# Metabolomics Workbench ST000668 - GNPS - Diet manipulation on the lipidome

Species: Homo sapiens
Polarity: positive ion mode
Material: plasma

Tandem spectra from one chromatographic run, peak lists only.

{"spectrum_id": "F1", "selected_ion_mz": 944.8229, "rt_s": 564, "mz": [261.2204, 577.5162, 597.4834, 599.4991, 601.5139, 603.5292, 863.7437, 881.7546, 909.7722, 916.7895, 944.8163], "i": [3, 3, 4, 25, 4, 16, 6, 100, 8, 35, 55]}

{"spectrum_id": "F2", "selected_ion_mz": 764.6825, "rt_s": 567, "mz": [102.1284, 184.0724, 343.2578, 369.3502, 465.3891, 466.3948, 467.4007, 490.3932, 491.3971, 575.4954, 576.5008, 577.5062, 579.5299, 617.1776, 682.6221, 702.5994, 762.2383, 764.6841], "i": [10, 1, 1, 1, 1, 1, 1, 1, 1, 1, 1, 2, 6, 1, 2, 2, 1, 100]}

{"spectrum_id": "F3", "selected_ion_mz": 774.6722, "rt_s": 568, "mz": [88.1125, 184.0717, 295.2209, 296.2278, 341.2065, 367.3301, 368.3378, 369.3499, 370.3523, 664.5705, 674.5905, 709.5450, 709.6246, 745.5234, 745.5538, 745.6170, 745.6779, 774.6667], "i": [17, 6, 3, 2, 3, 2, 3, 15, 19, 3, 8, 34, 51, 2, 2, 56, 2, 100]}

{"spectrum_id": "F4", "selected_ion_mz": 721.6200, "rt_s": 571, "mz": [59.0628, 295.2229, 345.2396, 369.3495, 439.3785, 467.4091, 495.4382, 523.4648, 551.4977, 663.5650, 673.5828, 685.5469, 708.6255, 712.5663, 712.6424, 713.5797, 713.6421, 721.6199], "i": [15, 1, 2, 9, 3, 2, 2, 1, 1, 2, 1, 22, 11, 1, 6, 33, 3, 100]}

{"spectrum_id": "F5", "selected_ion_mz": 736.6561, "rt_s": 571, "mz": [369.3484, 685.5499, 708.6235, 712.6407, 713.5800, 713.6354, 721.4781, 721.6199, 736.6554], "i": [8, 15, 10, 5, 23, 2, 4, 100, 10]}

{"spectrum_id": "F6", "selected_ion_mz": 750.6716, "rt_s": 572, "mz": [88.1134, 369.3499, 549.4888, 663.5651, 685.5456, 708.6222, 712.6413, 713.5767, 713.6393, 721.4871, 721.6191, 736.6499, 750.6711], "i": [27, 2, 1, 1, 4, 4, 2, 7, 1, 1, 38, 6, 100]}

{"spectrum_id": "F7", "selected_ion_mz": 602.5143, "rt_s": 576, "mz": [88.1133, 149.0219, 167.0308, 177.0091, 177.0429, 195.0162, 195.0518, 219.0544, 219.0905, 237.0623, 237.1010, 279.0944, 279.1573, 279.1762, 391.2823, 419.3089, 436.3398, 602.5128], "i": [17, 100, 13, 8, 17, 19, 11, 22, 13, 19, 8, 49, 8, 9, 65, 7, 72, 29]}

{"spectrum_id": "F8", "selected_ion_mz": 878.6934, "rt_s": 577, "mz": [184.0725, 465.3918, 738.6572, 758.5661, 878.6962], "i": [20, 2, 8, 100, 45]}

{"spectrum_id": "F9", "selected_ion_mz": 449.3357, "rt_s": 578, "mz": [59.0616, 301.1382, 383.3287, 383.3870, 413.2635, 449.3313], "i": [58, 12, 81, 3, 100, 8]}

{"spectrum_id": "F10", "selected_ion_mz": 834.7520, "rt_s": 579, "mz": [88.1115, 184.0719, 491.4088, 521.4532, 523.4694, 547.4765, 575.4995, 577.5131, 579.5311, 625.5190, 749.5071, 764.6727, 769.6254, 787.5978, 787.6583, 808.5762, 813.6783, 817.6815], "i": [3, 46, 3, 3, 11, 4, 7, 5, 6, 4, 5, 26, 26, 55, 20, 38, 100, 3]}

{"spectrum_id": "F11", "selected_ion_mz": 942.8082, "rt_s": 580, "mz": [519.4357, 521.4574, 543.4357, 545.4539, 577.5143, 595.4642, 603.5300, 605.5455, 623.4958, 625.5140, 758.5587, 813.6748, 823.6730, 840.6987, 845.6573, 907.7673, 925.7729, 942.8046], "i": [3, 3, 4, 5, 3, 3, 5, 17, 4, 5, 4, 5, 5, 56, 100, 38, 4, 49]}

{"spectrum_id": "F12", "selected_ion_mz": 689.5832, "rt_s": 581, "mz": [147.1161, 149.0230, 161.1308, 167.0329, 209.0869, 243.2111, 259.2454, 279.1566, 297.2423, 321.2388, 367.3341, 369.3500, 383.3311, 391.2770, 478.3870, 492.4005, 665.5826, 682.6073], "i": [3, 5, 4, 4, 3, 3, 2, 4, 13, 6, 3, 100, 5, 8, 29, 15, 11, 12]}

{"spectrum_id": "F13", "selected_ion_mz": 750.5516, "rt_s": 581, "mz": [88.1129, 149.0229, 161.1292, 175.1450, 279.2322, 297.2384, 321.2413, 369.3496, 383.3325, 391.2802, 471.3973, 478.3867, 492.4043, 527.4380, 665.5878, 682.6076, 689.5701, 750.5532], "i": [13, 4, 3, 3, 5, 9, 6, 100, 3, 10, 3, 23, 5, 3, 18, 13, 19, 13]}

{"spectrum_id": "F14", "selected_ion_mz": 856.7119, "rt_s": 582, "mz": [184.0728, 491.4089, 493.4199, 495.4367, 517.4221, 519.4368, 545.4577, 547.4705, 573.4845, 575.5020, 601.5101, 773.6608, 790.6856, 795.6422, 831.7109, 856.7125], "i": [15, 2, 8, 4, 4, 4, 6, 3, 6, 5, 4, 2, 53, 100, 40, 67]}

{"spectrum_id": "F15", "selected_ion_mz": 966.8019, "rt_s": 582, "mz": [599.4984, 601.5177, 603.5310, 605.5464, 619.5209, 621.4800, 647.5007, 790.6862, 795.6399, 831.7104, 856.7145, 871.6754, 883.7700, 901.7532, 918.7678, 931.7707, 949.7861, 966.7882], "i": [7, 5, 7, 6, 3, 4, 3, 7, 14, 7, 17, 100, 22, 5, 67, 7, 5, 37]}

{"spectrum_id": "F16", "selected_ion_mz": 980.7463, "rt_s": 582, "mz": [291.2303, 599.5002, 603.5306, 605.5457, 621.4814, 655.4877, 790.6886, 795.6421, 856.7092, 871.6732, 883.7713, 918.7445, 918.8038, 931.7701, 949.7791, 963.7244, 966.7580, 980.7494], "i": [11, 4, 9, 5, 4, 11, 5, 9, 12, 56, 17, 33, 13, 7, 5, 100, 43, 38]}

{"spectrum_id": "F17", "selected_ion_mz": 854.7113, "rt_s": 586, "mz": [519.4366, 521.4531, 599.4999, 816.7014, 847.6732, 854.7139], "i": [2, 2, 2, 14, 100, 18]}

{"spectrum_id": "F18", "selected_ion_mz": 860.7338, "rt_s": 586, "mz": [88.1128, 184.0726, 549.4872, 551.5010, 559.4686, 573.4825, 575.5018, 597.4816, 599.5034, 816.6995, 837.6895, 847.6713, 854.7068, 857.7211, 860.7286], "i": [2, 6, 8, 6, 3, 3, 2, 5, 3, 12, 3, 100, 37, 71, 41]}

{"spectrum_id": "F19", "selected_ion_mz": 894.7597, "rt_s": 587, "mz": [573.4820, 574.4870, 575.4999, 577.5159, 595.4691, 596.4700, 597.4818, 598.4862, 599.4942, 601.5109, 847.6725, 854.7134, 857.7213, 860.7232, 869.7147, 870.7445, 877.7184, 886.7457], "i": [10, 8, 100, 9, 5, 8, 34, 16, 34, 7, 15, 5, 10, 6, 19, 42, 32, 100]}

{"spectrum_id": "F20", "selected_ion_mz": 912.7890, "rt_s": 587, "mz": [88.1131, 575.4979, 597.4818, 598.4849, 599.4957, 601.5149, 603.5320, 613.4776, 615.4963, 870.7449, 877.7145, 886.7465, 894.7413, 895.7306, 907.7387], "i": [13, 4, 7, 3, 14, 100, 4, 5, 3, 2, 8, 4, 68, 21, 67]}

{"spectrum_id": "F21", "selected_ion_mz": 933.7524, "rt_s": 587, "mz": [59.0625, 599.5007, 601.5140, 603.5306, 613.4813, 848.6720, 877.7208, 894.7385, 895.7298, 907.7430, 912.7725, 933.7641], "i": [7, 6, 71, 2, 2, 2, 3, 17, 15, 16, 100, 65]}

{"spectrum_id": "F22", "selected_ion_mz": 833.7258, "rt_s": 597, "mz": [59.0626, 533.4572, 535.4661, 559.4666, 573.4872, 758.5645, 797.6604, 823.6749, 830.7158, 833.7237], "i": [2, 3, 3, 2, 4, 2, 5, 100, 30, 14]}

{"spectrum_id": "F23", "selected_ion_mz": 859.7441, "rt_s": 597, "mz": [59.0628, 184.0715, 533.4518, 535.4654, 573.4842, 758.5648, 797.6556, 823.6727, 830.7142, 833.7222, 859.7435], "i": [18, 2, 2, 3, 3, 4, 4, 97, 36, 24, 100]}

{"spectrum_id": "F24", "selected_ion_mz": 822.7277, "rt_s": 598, "mz": [59.0609, 143.0148, 161.0298, 184.0753, 233.1777, 329.2090, 449.2728, 515.3632, 515.4157, 515.4417, 522.4504, 532.3751, 532.4093, 532.5298, 547.4799, 605.5272, 822.7173, 822.7391], "i": [3, 51, 4, 4, 5, 16, 6, 7, 47, 10, 20, 10, 14, 24, 10, 11, 30, 100]}

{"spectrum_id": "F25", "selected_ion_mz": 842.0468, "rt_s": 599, "mz": [143.0171, 319.2701, 329.2132, 515.4119, 523.4669, 524.4592, 525.4680, 547.4863, 571.4705, 575.5009, 576.4786, 577.5204, 597.4787, 599.4941, 822.6181, 822.6962, 822.7350, 823.6713], "i": [15, 8, 15, 31, 20, 26, 8, 21, 23, 8, 25, 11, 7, 7, 12, 12, 100, 35]}

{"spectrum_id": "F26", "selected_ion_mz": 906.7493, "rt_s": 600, "mz": [184.0722, 561.4831, 573.4807, 575.5027, 577.5151, 587.5021, 599.4974, 601.5130, 609.4845, 647.4979, 853.7181, 870.7451, 871.7292, 888.7650, 889.7170, 902.7179, 902.8026, 906.7429], "i": [4, 11, 17, 7, 65, 3, 10, 3, 3, 3, 7, 18, 12, 75, 3, 92, 19, 100]}

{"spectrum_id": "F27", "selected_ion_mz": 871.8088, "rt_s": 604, "mz": [261.2201, 571.4673, 572.4714, 573.4825, 574.4850, 575.4977, 576.5007, 597.4828, 598.4860, 599.4990, 600.5010, 601.5139, 602.5169, 626.5170, 806.7164, 836.7137, 854.7219, 868.9580], "i": [8, 13, 26, 59, 93, 50, 79, 41, 77, 27, 54, 4, 10, 5, 4, 15, 100, 7]}

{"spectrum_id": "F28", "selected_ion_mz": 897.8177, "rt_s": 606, "mz": [261.2204, 263.2363, 337.2726, 573.4843, 574.4879, 575.5005, 576.5035, 597.4847, 598.4874, 599.4990, 600.5016, 601.5156, 602.5178, 626.5179, 832.7330, 862.7316, 880.7395, 894.8918], "i": [5, 3, 3, 4, 4, 4, 4, 36, 59, 59, 84, 39, 59, 4, 12, 12, 100, 6]}

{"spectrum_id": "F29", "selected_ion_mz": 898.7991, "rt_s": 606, "mz": [261.2198, 263.2349, 575.4921, 576.5021, 597.4846, 598.4880, 599.4962, 600.5037, 601.5090, 602.5197, 603.5227, 625.5080, 627.5209, 862.7313, 863.7332, 880.7403, 881.7451, 895.8912], "i": [3, 2, 3, 3, 15, 47, 71, 100, 85, 53, 37, 2, 2, 2, 7, 12, 79, 5]}

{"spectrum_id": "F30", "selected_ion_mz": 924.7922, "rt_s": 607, "mz": [627.5230, 901.7200, 907.7603, 911.7750, 924.7934], "i": [2, 70, 2, 30, 100]}
